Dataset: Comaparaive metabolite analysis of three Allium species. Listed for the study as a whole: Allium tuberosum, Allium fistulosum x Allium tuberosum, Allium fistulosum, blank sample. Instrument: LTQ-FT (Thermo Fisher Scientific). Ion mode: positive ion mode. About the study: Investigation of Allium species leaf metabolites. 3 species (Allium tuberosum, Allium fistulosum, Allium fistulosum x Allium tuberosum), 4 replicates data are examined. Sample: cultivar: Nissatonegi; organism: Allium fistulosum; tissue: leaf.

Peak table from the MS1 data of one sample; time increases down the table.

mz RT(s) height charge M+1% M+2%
563.056 2388 1.7e4 - - -
757.109 2388 1.6e4 - - -
810.969 2388 1.4e4 - - -
142.097 2390 2.1e4 - - -
810.936 2392 4.0e4 - - -
613.483 2392 2.5e4 - - -
376.028 2392 2.3e4 - - -
612.290 2392 1.8e4 - - -
280.248 2392 1.3e4 - - -
538.156 2392 1.2e4 - - -
376.051 2392 1.2e4 - - -
610.294 2394 3.8e4 - - -
609.240 2394 1.7e4 - - -
297.082 2396 3.8e4 - - -
653.137 2396 2.0e4 - - -
378.027 2398 2.2e4 - - -
316.088 2399 1.2e4 - - -
409.031 2401 2.7e4 - - -
338.109 2401 2.3e4 - - -
224.012 2403 5.5e4 - - -
655.390 2403 3.9e4 - - -
227.983 2403 1.6e4 - - -
1056.341 2405 3.1e4 - - -
667.177 2405 2.2e4 - - -
1140.655 2405 1.7e4 - - -
1352.919 2405 1.7e4 - - -
358.332 2406 6.8e4 - - -
541.281 2406 3.5e4 - - -
818.914 2406 2.2e4 - - -
463.138 2406 2.1e4 - - -
360.347 2408 3.8e4 - - -
253.086 2410 2.1e4 - - -
378.025 2410 2.0e4 - - -
1101.664 2410 1.8e4 - - -
776.539 2414 1.9e4 - - -
317.090 2416 8.9e4 - - -
609.240 2416 2.0e4 - - -
515.035 2416 1.8e4 - - -
1120.731 2416 1.5e4 - - -
466.127 2416 1.5e4 - - -
1469.760 2418 2.8e4 - - -
470.357 2418 2.1e4 - - -
556.173 2418 2.0e4 - - -
280.248 2418 1.3e4 - - -
463.138 2420 2.5e4 - - -
1470.093 2420 2.1e4 - - -
540.605 2420 1.8e4 - - -
315.086 2421 3.3e4 - - -
614.486 2421 1.3e4 - - -
558.586 2423 2.8e4 3 72 -
264.090 2423 2.2e4 - - -
316.088 2423 1.3e4 - - -
318.093 2423 1.3e4 - - -
378.039 2425 4.1e4 1 29 -
610.294 2425 3.6e4 - - -
810.370 2425 3.3e4 - - -
315.101 2425 1.3e4 - - -
198.185 2425 1.3e4 - - -
1102.818 2427 2.2e4 - - -
539.146 2427 2.1e4 - - -
241.074 2427 1.7e4 - - -
224.012 2429 7.3e4 - - -
318.090 2431 2.3e4 - - -
578.813 2431 1.6e4 - - -
297.082 2435 4.0e4 - - -
249.206 2437 3.6e4 - - -
568.192 2437 2.2e4 - - -
685.187 2437 1.9e4 - - -
810.871 2439 3.4e4 - - -
376.032 2439 2.2e4 - - -
378.025 2439 1.9e4 - - -
315.081 2439 1.3e4 - - -
538.155 2439 1.2e4 - - -
1102.670 2441 1.5e4 - - -
818.916 2443 1.3e4 - - -
264.090 2447 2.3e4 - - -
684.086 2447 1.5e4 - - -
1102.571 2447 1.5e4 - - -
1120.735 2447 1.4e4 - - -
846.444 2448 8.9e4 1 47 -
790.243 2448 7.9e4 1 34 99
446.254 2448 7.8e4 - - -
649.385 2448 7.1e4 - - -
296.609 2448 6.6e4 - - -
556.163 2448 5.3e4 - - -
378.040 2448 3.9e4 - - -
794.237 2448 3.7e4 - - -
515.136 2448 3.5e4 - - -
1018.020 2448 3.2e4 - - -
1023.459 2448 3.2e4 - - -
376.031 2448 2.9e4 - - -
378.028 2448 2.5e4 - - -
299.149 2448 2.5e4 - - -
516.297 2448 2.0e4 - - -
1470.093 2448 1.4e4 - - -
315.089 2450 5.1e4 - - -
297.083 2450 3.3e4 - - -
515.036 2452 2.3e4 - - -
776.540 2454 1.5e4 - - -
655.186 2454 1.4e4 - - -
